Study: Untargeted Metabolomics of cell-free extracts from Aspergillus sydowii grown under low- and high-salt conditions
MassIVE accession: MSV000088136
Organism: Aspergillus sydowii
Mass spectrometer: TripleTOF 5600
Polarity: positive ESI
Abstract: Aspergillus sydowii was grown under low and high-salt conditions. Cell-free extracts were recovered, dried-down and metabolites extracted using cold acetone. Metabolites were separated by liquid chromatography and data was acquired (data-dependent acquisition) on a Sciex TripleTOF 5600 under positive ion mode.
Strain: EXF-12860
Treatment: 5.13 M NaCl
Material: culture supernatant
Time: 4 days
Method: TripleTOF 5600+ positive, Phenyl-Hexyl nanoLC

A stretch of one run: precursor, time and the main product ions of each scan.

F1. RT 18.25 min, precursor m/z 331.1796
295.2274:100 277.2154:39 185.1165:11 313.2350:11 211.1337:8 113.0596:6 157.1204:6 165.1280:5 183.1386:5 113.0967:5 167.1065:5 259.2036:4 147.1181:4 121.0999:3 139.1139:3 241.1944:3 313.0304:2 171.0999:2 193.1224:2

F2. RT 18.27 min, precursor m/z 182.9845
141.9579:100 165.0546:45 155.0465:38 137.9634:30 127.0165:22 97.9698:19 137.0576:17 105.0352:13 138.9711:13 123.0434:11 141.9355:10 98.9844:7 155.0685:6 80.9943:3 127.0356:3 165.0904:3 153.9557:3 113.9650:3 155.0793:3 108.9874:2 109.0198:2 140.9636:2 137.1430:2 165.1651:2

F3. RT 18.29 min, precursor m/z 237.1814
219.1568:100 217.1419:65 237.1790:6 105.0326:4 177.0979:4 221.0930:4 179.1099:4 220.0487:4 219.2002:3 91.0557:3 195.1052:2 191.1471:2 215.1239:2 219.0544:2 213.0931:2

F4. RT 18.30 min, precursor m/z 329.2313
293.2126:100 329.2267:79 275.1996:21 311.2139:15 271.2577:13 271.2741:12 211.1307:12 229.2084:12 174.9895:11 253.0049:9 311.2342:8 98.9858:8 283.1305:8 283.1720:8 112.0725:7 225.1497:6 193.1158:6 293.2445:5 213.0578:5 175.1146:5 283.0510:5 167.1558:5 205.1245:4 255.1305:4 229.1938:4 113.0915:4 288.0370:4 149.1333:4 231.2106:4 209.1102:4 283.0165:4 276.2038:4 197.1233:4 125.0970:4 135.1248:4 241.0202:4

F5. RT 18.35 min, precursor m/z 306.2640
145.1235:100 73.0676:47 289.2399:45 217.1872:20 219.1711:14 253.2193:13 218.1268:10 235.2076:8 217.1725:7 55.0563:7 271.2196:3 151.1115:2

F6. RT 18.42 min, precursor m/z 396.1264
396.1247:100 213.0365:94 349.1248:58 351.0977:11 224.1984:9 378.2750:7 325.2354:4 309.0486:4 337.1188:3 136.0612:3 239.2142:3 224.2155:3 216.0640:3 378.1960:2 361.2340:2 307.0082:2

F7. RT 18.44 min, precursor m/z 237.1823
219.1569:100 217.1407:86 149.0786:3 91.0537:2 149.0441:2

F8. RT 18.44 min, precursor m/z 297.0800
281.0513:100 282.0546:13 279.2210:10 279.1970:6 221.1208:5 265.0204:5 277.2068:5 165.0514:4 261.1631:4 133.0672:4 251.2189:4 215.1784:3 256.0897:3 279.1471:2

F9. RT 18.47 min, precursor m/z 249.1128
179.0520:100 231.1221:87 207.0822:64 181.0663:59 133.0648:38 161.0949:28 176.0956:20 137.0587:19 157.0980:19 203.1403:18 231.2135:16 151.0630:15 163.0555:11 161.0140:9 160.1269:8 213.1610:8 231.1696:8 221.0845:8 203.1765:7 176.1265:7 205.0755:6 216.9825:6 207.1328:6 75.0286:6 177.0639:6 193.0698:5 175.0470:5 93.0734:5 185.1356:5 203.0896:4 145.0625:4 175.1088:4 135.0820:4 162.9816:4 185.0948:4 127.0070:4

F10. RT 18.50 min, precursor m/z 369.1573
369.1607:100 351.1861:14 185.0081:13 241.0767:13 281.1021:12 170.9923:8 239.0553:8 323.2433:7 333.2119:6 323.1759:6 199.0303:4 351.3169:4 213.0432:3 255.0957:3 293.1659:3 237.0392:3 227.0622:2 253.0973:2 251.0745:2 337.1266:2 351.1421:2 210.0890:2 153.0272:2 323.0223:2 349.1465:2 105.0708:2 351.2228:2 334.2196:2 295.1896:1 281.0179:1 281.0504:1 269.0975:1 263.1282:1 225.0457:1 225.1422:1 351.2468:1

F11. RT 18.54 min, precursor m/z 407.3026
157.1223:100 99.0820:41 57.0356:33 273.0792:21 215.1581:20 117.0934:19 366.1745:18 348.1233:15 319.1241:13 278.1011:12 366.1030:11 115.0738:11 101.0911:10 361.1259:9 349.1544:9 59.0492:7 366.1593:7 366.1246:5 353.1818:2

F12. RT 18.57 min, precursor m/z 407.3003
157.1234:100 57.0358:53 99.0832:31 215.1683:17 115.0776:15 185.0093:12 59.0521:10 371.1660:8 361.1253:8 366.1764:8 297.0757:8 175.1379:6 348.1555:5 273.1028:5 345.1879:5 117.0912:5 273.0810:5 81.0734:5 371.2706:4 361.1844:4 349.1851:4 101.0946:4 233.1888:3 199.1085:3 389.2312:3 351.1400:3 319.1375:3 272.0887:2 97.0627:2 207.0914:2

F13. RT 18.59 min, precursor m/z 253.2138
235.1350:100 235.1686:41 197.1154:30 253.2144:18 235.1988:16 175.1499:13 207.1412:13 207.1158:9 193.1618:9 217.1555:8 207.1698:7 139.1111:7 189.1674:7 119.0848:6 217.1992:6 147.1127:6 179.1037:5 165.0938:5 133.0990:5 141.0539:5 165.1300:5 191.1756:4 143.0867:4 135.1212:4 217.1669:4 207.0769:4 199.1489:4 151.0734:4 137.0918:4 151.1462:3 235.0200:3 117.0704:3 153.1310:3 111.1146:3 77.0249:3 121.1010:3

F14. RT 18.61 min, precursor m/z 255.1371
167.1050:100 237.1514:80 237.1849:51 149.0962:48 209.1287:48 195.1403:45 237.1180:41 199.0972:41 185.1282:30 219.1382:29 219.2155:27 199.1616:26 176.0001:26 163.1526:26 197.0461:25 202.1671:25 181.1570:24 167.1435:24 111.1185:24 219.1697:24 121.1002:23 213.9882:22 135.1219:22 97.1043:21 238.1657:19 173.1343:18 209.1579:17 214.0347:17 107.0887:17 155.0917:15 237.2106:15 211.1327:15 208.9530:14 127.0117:14 109.0634:14 109.1007:14

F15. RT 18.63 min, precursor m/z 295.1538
277.2162:100 259.2059:15 85.0654:7 241.1967:6 151.1116:6 163.1113:6 135.1168:4 149.1320:4 137.0958:4 249.1935:3 179.1414:3 161.1309:3 147.1169:3 99.0455:3 173.1308:3 136.1120:3 145.1010:3 175.1483:3 249.2277:3 231.2094:3 277.0984:2 99.0801:2 171.1150:2 185.1221:2 177.1331:2 193.1563:2 189.1279:2 193.0833:2

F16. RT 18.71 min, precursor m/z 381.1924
195.1378:100 381.1913:86 145.0506:21 193.1606:21 237.1471:18 219.1422:15 137.0955:13 177.1310:9 255.1609:9 363.1755:6 335.1094:6 149.1334:6 139.0735:6 340.1394:4 151.1506:4 167.1446:4 127.0374:3 209.1487:3 109.1070:3 255.1737:3 201.1379:3 345.1916:3 335.1422:3 163.0862:3 335.1959:2 191.1421:2

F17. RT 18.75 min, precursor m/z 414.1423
321.0473:100 121.0649:100 368.1894:83 234.0561:79 347.0461:78 174.0253:77 200.9851:51 105.0710:44 414.1473:43 218.9955:41 302.0911:36 278.1822:35 269.2635:34 396.2443:33 396.2585:33 163.0785:32 350.1615:31 261.0054:27 235.0028:26 294.0894:24 313.0586:22 192.9924:21 226.1340:21 347.0591:21 291.0415:19 129.0524:19 280.0254:19 280.1246:19 133.0660:18 217.0948:16 317.0732:15 312.0605:15 303.0298:15 300.1900:15 299.0258:14 277.0316:14

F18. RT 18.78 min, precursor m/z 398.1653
158.0486:100 218.0809:62 278.1077:33 381.1844:26 105.0686:14 361.1188:12 136.0348:10 308.0918:9 195.1371:8 229.0512:7 316.0336:6 241.0520:6 241.0645:6 193.1446:6 187.0540:6 349.1136:5 115.0333:5 111.0485:4 169.0416:4 202.1107:3 352.1438:3 350.1187:3 121.0657:3 182.1525:3 147.0643:3 141.0482:3 250.1398:3 237.1441:3 380.2124:2 380.2812:2 352.1901:2 155.0152:2 338.1543:2 211.0480:2 145.0480:2

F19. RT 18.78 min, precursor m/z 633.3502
633.3525:100 419.2299:25 216.1230:20 597.3832:11 570.3616:8 597.3454:6 383.2418:3 383.2617:3 123.1162:3 351.1635:3 409.1617:2 136.0505:2 218.1330:2 365.1359:1 159.0699:1 356.2288:1 298.1989:1 242.1366:1 242.1494:1 419.2597:1 383.2766:1 379.1980:1 567.3669:1

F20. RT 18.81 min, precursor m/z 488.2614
442.1069:100 102.0914:55 60.0466:49 248.0088:44 322.0325:33 290.0186:28 246.9993:26 235.0033:22 102.1267:20 425.1381:20 460.1380:18 277.0213:17 344.1840:15 322.0680:15 368.0738:15 442.0801:13 247.9881:13 246.0235:13 236.0316:13 192.9933:11 321.0395:11 170.9719:11 285.0116:10 274.0272:10 143.0932:10 236.0088:10 60.0572:9 169.9667:8 368.0605:8 367.0251:8 320.0304:7 278.0132:7 278.1096:7 260.0375:7 245.0552:6 488.2677:6

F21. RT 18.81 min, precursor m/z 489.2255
105.0703:100 443.1071:82 413.0919:35 249.1122:30 119.0481:23 248.9873:23 323.0359:19 369.1689:14 273.1509:13 441.0750:11 441.1043:10 414.7718:9 383.1510:8 204.9772:8 249.0076:7 249.1258:7 369.0564:6 102.0867:6 263.0161:5 142.9638:5 247.0984:5 221.0071:5 107.0036:4 277.0542:4 250.0051:3 102.1226:3 221.0879:3 172.9697:3 69.0342:3 133.0600:2 441.0528:2 369.0415:2

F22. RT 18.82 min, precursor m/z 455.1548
335.0923:100 455.1572:52 259.0739:18 215.0450:16 215.0271:12 259.1443:9 409.1638:6 165.0912:4

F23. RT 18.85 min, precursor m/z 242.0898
242.0867:100 224.0732:61 153.0381:32 213.0672:28 206.0616:15 121.0633:14 156.0102:12 165.9000:12 225.1515:10 195.9460:9 224.1444:8 182.1273:8 57.0723:7 200.9806:7 162.0420:6 155.0074:5 213.8949:5 191.0520:5 85.1003:4 224.0385:4 221.1023:4 200.9635:4 201.0070:4 155.9754:4 188.1535:4 235.0147:3 99.1154:3 206.0745:3 206.2018:3 113.9998:3 201.1860:3 71.0883:3 181.1210:3 167.9126:3 83.0903:3 136.1213:2

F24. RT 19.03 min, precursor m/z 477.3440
376.2609:100 441.8042:88 431.1824:34 102.0929:30 102.1285:18 60.0468:18 414.1996:8 463.1624:7 159.0618:7 378.2499:6 377.2648:5 463.1876:4 442.3117:4 367.8042:4 447.2182:3 436.1526:3 281.0884:3 442.3013:3 429.1551:3 417.2065:3 391.2374:2 302.1851:2

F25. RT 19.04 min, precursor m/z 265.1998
217.1406:100 219.1564:88 245.1725:28 265.2012:24 247.1874:15 219.0514:8 237.1678:4 91.0552:4 149.0798:3 119.0888:3 185.1397:2 117.0725:2 157.0935:2 187.0921:2

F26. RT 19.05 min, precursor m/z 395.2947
378.2663:100 377.2583:5

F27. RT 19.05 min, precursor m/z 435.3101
60.0575:100 376.2564:16 376.2747:9 399.1982:3

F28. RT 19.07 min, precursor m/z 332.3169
279.2327:100 332.3167:61 297.2434:14 261.2189:7 243.2152:4 315.2578:3 122.0806:3 181.1565:3 179.1465:2 149.1337:2

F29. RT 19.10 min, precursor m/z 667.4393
353.1995:100 667.4449:59 316.3187:10 223.1003:4

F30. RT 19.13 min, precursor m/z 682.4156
368.1759:100 369.1746:85 370.1797:47 238.0657:22 240.0809:17 398.2443:7 324.1744:5 268.0851:4 350.1633:4 268.0703:4 372.1818:4 351.1607:3 352.1620:3 334.1570:3 270.0781:3 270.1000:3 352.1880:2 350.1813:2 237.0773:2 367.1738:2

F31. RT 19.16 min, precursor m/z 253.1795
235.1500:100 197.1154:19 179.1428:9 165.0695:8 199.1496:7 189.1639:6 217.1641:6 141.0524:5 119.0829:5 98.9866:5 131.0748:5 235.0689:4 135.1148:4 174.9890:4 207.1785:4 157.1014:4 233.1402:4 175.1403:4 235.2083:3 133.1003:3 189.1266:3 95.0882:3 207.1673:3 77.0235:3 211.1466:2 207.0709:2 203.1796:2

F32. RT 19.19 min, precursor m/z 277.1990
217.1411:100 219.1548:58 117.0730:27 259.2050:7 188.9851:6 159.1174:4 259.1657:4 75.0270:4 129.0624:4 219.0514:4 135.0634:3 235.1675:3 230.9985:3 215.1257:3 241.1872:3 189.1086:3 221.1099:2 213.1046:2 91.0541:2 149.1341:2 163.1102:2

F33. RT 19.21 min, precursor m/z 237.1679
219.1566:100 217.1411:86 237.1717:7 191.0876:6 219.0862:5 149.0794:5 135.0609:4 187.0884:3 91.0565:3 209.0918:3 189.1146:3 195.9369:3

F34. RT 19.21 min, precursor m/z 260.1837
217.1408:100 219.1560:83 260.1829:11 91.0534:4 237.1684:4 135.0606:3 187.0933:2 159.1187:2

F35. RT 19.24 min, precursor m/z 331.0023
176.9891:100 98.9844:77 252.9960:60 174.9907:51 331.0056:41 313.1834:41 254.9940:38 296.1971:25 295.1706:24 165.0528:16 267.1729:15 313.2094:11 285.1853:11 185.1280:10 296.2432:10 100.9893:9 145.1017:8 113.0644:8 233.1261:8 278.2148:8 278.2344:8 161.0952:7 285.1381:7 141.0746:7 285.1532:6 285.2812:6 259.1144:6 253.1894:6 243.2282:6 235.1479:6 201.0931:5 313.2606:5 157.1053:5 225.1328:4 219.0962:4 93.0738:4

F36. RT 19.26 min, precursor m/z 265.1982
217.1414:100 219.1572:87 245.1726:28 265.1989:23 247.1899:19 91.0544:3 119.0859:3 149.0760:3 189.1148:3 237.1727:2 157.1038:2

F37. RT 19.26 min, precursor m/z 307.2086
307.2091:100 219.1583:91 217.1390:89 265.1998:52 245.1742:19 247.1864:16 219.0580:10 215.1234:6 91.0539:4 237.1638:4 203.1219:3 220.9314:3 271.1812:3 119.0878:2

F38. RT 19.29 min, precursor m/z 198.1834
198.1855:100 157.0357:16 129.0688:6 129.0037:6 157.0205:4 98.9750:3 169.1161:1 123.0005:1 86.0699:1

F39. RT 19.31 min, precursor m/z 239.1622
239.1602:100 219.1473:26 221.1691:17 193.0430:16 151.0312:14 193.0608:12 221.1526:7 221.1948:7 123.0002:7 221.0983:6 197.0740:5 193.1013:5 185.9116:5 57.0718:4 221.0794:3 165.0520:2 147.1158:2

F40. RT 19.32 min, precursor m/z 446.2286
342.0206:100 60.0583:31 341.0240:29 430.0888:27 207.0284:13 148.0653:9 73.0488:8 147.0665:5 119.0882:5 306.9242:4 430.0656:4 340.9991:3 401.1847:2 385.0532:2 325.9738:2
